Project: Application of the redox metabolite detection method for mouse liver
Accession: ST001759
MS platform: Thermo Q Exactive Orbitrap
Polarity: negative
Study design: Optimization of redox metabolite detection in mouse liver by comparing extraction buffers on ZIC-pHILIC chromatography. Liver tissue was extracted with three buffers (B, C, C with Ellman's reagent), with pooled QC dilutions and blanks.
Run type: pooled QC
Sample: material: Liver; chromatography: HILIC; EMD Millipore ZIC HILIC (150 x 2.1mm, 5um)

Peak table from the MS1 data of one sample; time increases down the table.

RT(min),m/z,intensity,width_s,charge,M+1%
6.47,260.993,6.1e4,4,-,-
6.47,350.976,3.9e4,3,-,-
6.47,276.988,2.9e4,3,-,-
6.49,254.698,2.2e5,22,-,-
6.49,136.040,7.4e4,23,-,-
6.49,185.022,5.2e4,17,-,-
6.49,216.099,4.7e4,15,-,-
6.49,156.943,4.4e4,20,-,-
6.52,836.157,7.6e4,21,-,-
6.52,344.036,6.9e4,15,-,-
6.54,75.009,1.8e5,11,-,-
6.54,152.035,3.5e4,53,-,-
6.54,154.015,3.0e4,35,-,-
6.57,350.976,2.2e5,3,-,-
6.57,417.572,2.2e5,18,2,34
6.57,364.991,2.1e5,3,-,-
6.57,275.013,1.9e5,3,-,-
6.57,362.994,1.9e5,3,-,-
6.57,416.948,1.7e5,3,-,-
6.57,110.991,1.7e5,6,-,-
6.57,586.993,1.6e5,2,-,-
6.57,122.991,1.4e5,6,-,-
6.57,391.034,1.0e5,4,-,-
6.57,178.992,9.2e4,6,-,-
6.57,228.012,8.2e4,3,-,-
6.57,255.032,6.9e4,8,-,-
6.57,162.960,6.0e4,20,-,-
6.57,298.943,5.8e4,3,-,-
6.57,193.024,4.8e4,26,-,-
6.57,234.697,4.1e4,6,-,-
6.57,199.098,3.8e4,104,-,-
6.57,93.019,3.7e4,12,-,-
6.57,111.045,3.3e4,15,-,-
6.57,274.000,3.2e4,3,-,-
6.57,327.180,2.9e4,5,-,-
6.57,267.144,2.7e4,4,-,-
6.57,298.157,2.6e4,3,-,-
6.57,390.038,2.6e4,5,-,-
6.57,280.207,2.5e4,9,-,-
6.59,242.078,5.3e4,18,-,-
6.59,189.088,4.8e4,21,-,-
6.59,152.981,3.4e4,77,-,-
6.59,258.044,3.4e4,8,-,-
6.59,164.065,2.9e4,20,-,-
6.59,165.997,2.7e4,39,-,-
6.62,96.977,1.0e5,15,-,-
6.62,166.041,3.7e4,75,-,-
6.62,153.092,3.0e4,60,-,-
6.64,75.009,2.1e5,12,-,-
6.64,252.994,5.2e4,26,-,-
6.64,221.067,4.4e4,18,-,-
6.64,365.036,3.9e4,17,-,-
6.64,109.041,3.6e4,57,-,-
6.64,217.108,3.3e4,12,-,-
6.67,143.035,2.8e4,36,-,-
6.67,154.015,2.6e4,26,-,-
6.69,372.971,3.5e4,8,-,-
6.69,364.991,3.5e5,3,1,15
6.69,362.994,3.0e5,3,-,-
6.69,110.991,2.7e5,6,-,-
6.69,100.986,2.6e5,180,-,-
6.69,275.013,2.6e5,3,-,-
6.69,276.987,2.6e5,3,-,-
6.69,531.943,2.5e5,3,-,-
6.69,122.991,1.8e5,6,-,-
6.69,86.000,1.7e5,6,-,-
6.69,275.979,1.6e5,3,-,-
6.69,321.985,1.5e5,2,-,-
6.69,155.993,1.4e5,6,-,-
6.69,391.034,1.4e5,3,-,-
6.69,456.940,1.0e5,3,-,-
6.69,398.956,8.1e4,4,-,-
6.69,164.072,6.7e4,6,-,-
6.69,277.944,5.9e4,2,-,-
6.69,222.982,5.9e4,6,-,-
6.69,343.968,5.1e4,3,-,-
6.69,123.999,4.7e4,6,-,-
6.69,220.147,4.2e4,12,-,-
6.69,432.921,3.5e4,3,-,-
6.69,149.995,3.3e4,23,-,-
6.69,293.997,3.3e4,18,-,-
6.69,154.943,3.1e4,8,-,-
6.69,96.985,3.1e4,57,-,-
6.69,213.143,3.1e4,20,-,-
6.69,193.072,2.8e4,8,-,-
6.69,228.975,2.8e4,14,-,-
6.69,298.943,2.5e4,5,-,-
6.71,259.130,1.3e5,17,-,-
6.72,76.970,2.5e5,11,-,-
6.72,294.994,1.1e5,23,-,-
6.72,289.029,3.7e4,17,-,-
6.72,149.097,3.7e4,68,-,-
6.72,99.045,3.4e4,51,-,-
6.75,243.062,1.3e5,19,-,-
6.75,242.028,7.4e4,16,-,-
6.77,162.960,6.0e4,11,-,-
6.77,194.082,3.3e4,51,-,-
6.80,213.001,1.3e5,23,-,-
6.80,325.042,1.3e5,12,1,11
6.80,137.025,3.1e4,44,-,-
6.80,96.009,2.6e4,24,-,-
6.82,333.019,8.8e4,18,-,-
6.82,115.004,8.8e4,23,-,-
6.82,152.023,7.8e4,18,-,-
6.82,108.020,4.8e4,20,-,-
6.82,149.046,3.4e4,23,-,-
6.82,318.966,3.2e4,29,-,-
6.82,220.936,2.8e4,12,-,-
6.85,151.020,3.6e4,6,-,-
6.85,149.010,3.3e4,29,-,-
6.85,146.082,3.1e4,14,-,-
6.85,183.103,3.0e4,44,-,-
6.85,157.051,2.9e4,24,-,-
6.85,276.932,2.7e4,11,-,-
6.87,298.047,4.0e4,3,-,-
6.87,169.124,3.4e4,75,-,-
6.87,130.051,2.6e4,14,-,-
6.90,396.970,9.9e4,9,-,-
6.90,259.985,8.9e4,3,-,-
6.90,308.981,4.7e4,9,-,-
6.90,155.000,4.2e4,8,-,-
6.90,275.013,2.7e4,9,-,-
6.92,320.896,3.8e4,12,-,-
6.92,313.165,2.6e4,5,-,-
6.95,152.996,6.0e4,18,-,-
6.95,258.921,5.3e4,45,-,-
6.95,367.084,3.2e4,14,-,-
6.97,173.057,1.5e5,17,-,-
6.97,187.098,8.1e4,29,-,-
6.97,107.050,3.4e4,130,-,-
6.97,184.968,3.3e4,44,-,-
6.97,149.061,2.8e4,11,-,-
6.97,334.896,2.6e4,24,-,-
7.00,101.061,1.9e5,760,-,-
7.00,105.019,1.3e5,171,-,-
7.00,96.977,9.9e4,23,-,-
7.00,122.968,9.6e4,92,-,-
7.00,204.913,8.1e4,80,-,-
7.00,159.066,5.6e4,20,-,-
7.00,244.906,5.5e4,24,-,-
7.00,93.019,3.9e4,17,-,-
7.00,294.904,3.5e4,35,-,-
7.02,366.080,1.7e5,17,-,-
7.02,188.939,1.1e5,84,-,-
7.02,162.961,8.4e4,23,-,-
7.02,140.978,8.3e4,89,-,-
7.02,170.028,4.1e4,131,-,-
7.02,155.071,3.4e4,69,-,-
7.02,388.062,3.2e4,12,-,-
7.02,128.072,2.9e4,21,-,-
7.02,169.098,2.8e4,80,-,-
7.02,114.020,2.6e4,11,-,-
7.02,175.072,2.6e4,17,-,-
7.04,255.019,3.2e4,11,-,-
7.04,310.878,2.5e4,30,-,-
7.05,182.536,6.0e4,12,-,-
7.05,123.009,3.2e4,42,-,-
7.05,232.925,3.1e4,11,-,-
7.05,116.035,2.8e4,20,-,-
7.05,141.019,2.7e4,33,-,-
7.07,298.943,3.2e4,5,-,-
7.07,343.967,3.0e4,3,-,-
7.07,426.937,3.2e5,3,-,-
7.07,169.992,2.9e5,6,-,-
7.07,138.986,2.8e5,6,-,-
7.07,152.989,2.5e5,6,-,-
7.07,416.947,1.5e5,3,1,15
7.07,229.987,1.5e5,3,-,-
7.07,260.993,1.5e5,3,-,-
7.07,350.976,1.1e5,3,-,-
7.07,275.013,8.4e4,3,-,-
7.07,276.988,8.3e4,3,-,-
7.07,364.991,8.3e4,3,-,-
7.07,317.975,8.0e4,14,-,-
7.07,178.992,7.7e4,5,-,-
7.07,531.943,7.4e4,3,-,-
7.07,302.161,7.3e4,14,1,13
7.07,110.991,6.7e4,6,-,-
7.07,362.993,6.6e4,3,-,-
7.07,586.993,5.3e4,3,-,-
7.07,321.985,4.6e4,3,-,-
7.07,275.979,4.4e4,3,-,-
7.07,303.975,4.2e4,3,-,-
7.07,185.009,3.7e4,5,-,-
7.07,456.940,3.5e4,5,-,-
7.07,428.932,3.5e4,5,-,-
7.07,432.921,2.6e4,3,-,-
7.10,206.950,8.6e4,69,-,-
7.10,173.958,2.8e4,17,-,-
7.12,228.932,1.2e5,45,-,-
7.12,122.086,6.6e4,18,-,-
7.12,298.914,3.6e4,9,-,-
7.12,117.056,3.0e4,21,-,-
7.12,112.040,2.8e4,33,-,-
7.14,254.034,3.3e4,18,-,-
7.15,172.958,1.7e5,60,-,-
7.15,123.056,3.0e4,15,-,-
7.17,177.041,1.4e5,21,-,-
7.17,222.915,4.6e4,27,-,-
7.17,241.145,4.1e4,5,-,-
